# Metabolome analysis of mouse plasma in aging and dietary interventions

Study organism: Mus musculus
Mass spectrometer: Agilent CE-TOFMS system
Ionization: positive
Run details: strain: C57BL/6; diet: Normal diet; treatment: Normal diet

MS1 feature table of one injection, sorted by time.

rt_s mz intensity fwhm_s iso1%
819 67.295 2.6e3 5 -
820 153.031 6.4e3 7 -
820 66.747 3.9e3 7 -
820 135.024 3.3e3 6 -
820 64.018 2.9e3 15 -
820 153.035 7.0e3 37 -
820 68.024 4.1e3 7 -
820 297.245 2.9e3 35 21
822 66.714 4.1e3 8 -
822 83.149 2.5e3 24 -
822 267.228 2.2e3 5 -
822 51.106 2.4e3 110 -
823 385.298 2.3e3 7 -
824 297.239 2.7e3 5 -
824 66.315 6.5e3 8 -
824 130.158 5.7e3 5 -
825 66.709 4.0e3 5 -
825 66.790 3.8e3 7 -
826 97.211 2.4e3 5 -
826 101.009 2.3e3 35 -
826 162.991 5.2e3 26 -
826 84.962 2.5e3 14 -
827 137.032 2.2e3 10 -
828 67.219 2.8e3 9 -
828 154.059 2.4e3 5 -
828 67.026 3.2e3 9 -
829 66.550 4.8e3 7 -
830 68.073 2.4e3 5 -
831 66.253 8.3e3 7 -
832 129.029 7.6e3 7 -
832 97.171 3.8e3 23 -
832 66.917 3.3e3 5 -
832 297.239 3.0e3 8 -
833 66.869 3.6e3 8 -
834 65.996 8.8e3 4 -
834 116.986 4.5e3 3 -
834 135.023 3.1e3 7 -
834 267.228 2.3e3 16 -
834 68.023 3.7e3 3 -
836 129.033 7.6e3 10 -
836 66.578 4.7e3 4 -
836 162.995 4.3e3 13 -
836 295.154 4.6e3 5 -
837 369.301 4.8e3 447 -
839 197.224 2.2e3 3 -
840 66.766 3.9e3 5 -
841 153.031 7.1e3 9 -
841 68.023 3.9e3 9 -
842 425.212 6.3e3 5 -
842 66.889 3.5e3 6 -
842 165.007 2.2e3 6 -
844 66.230 8.2e3 9 -
844 112.039 4.4e3 3 -
845 135.024 3.1e3 11 -
846 66.733 4.0e3 3 -
847 153.035 6.6e3 9 -
847 83.149 2.7e3 9 -
849 66.470 5.4e3 4 -
849 67.219 2.8e3 5 -
849 67.370 2.6e3 6 -
850 66.780 3.9e3 7 -
850 107.073 3.9e3 44 -
850 65.996 8.8e3 4 -
850 84.077 2.3e3 80 -
851 267.234 2.3e3 39 -
852 64.016 2.9e3 20 -
852 129.033 7.1e3 10 -
852 66.813 3.7e3 6 -
853 64.849 2.2e3 7 -
854 425.220 6.9e3 33 -
854 162.995 3.8e3 12 -
854 117.010 2.5e3 7 -
854 68.021 3.9e3 7 -
854 66.983 3.1e3 7 -
854 64.020 3.0e3 7 -
856 116.986 4.7e3 12 -
856 93.051 4.2e3 57 -
857 135.028 3.4e3 31 -
858 87.084 2.4e3 11 -
859 162.990 4.5e3 6 -
859 122.059 2.4e3 55 -
860 153.031 7.9e3 16 -
860 64.016 2.9e3 8 -
860 164.985 2.5e3 72 -
862 66.531 5.0e3 5 -
863 84.073 2.5e3 5 -
863 297.245 2.5e3 10 -
864 129.029 7.6e3 14 -
864 425.212 6.4e3 21 29
864 67.233 2.9e3 4 -
865 69.000 5.4e3 19 -
865 87.081 2.6e3 65 -
866 297.239 2.5e3 6 28
866 134.039 3.0e3 127 -
866 117.009 2.9e3 4 -
867 68.022 4.1e3 6 -
867 184.170 3.4e3 4 -
868 162.996 3.3e3 6 -
868 66.592 4.6e3 4 -
869 377.329 3.1e3 147 -
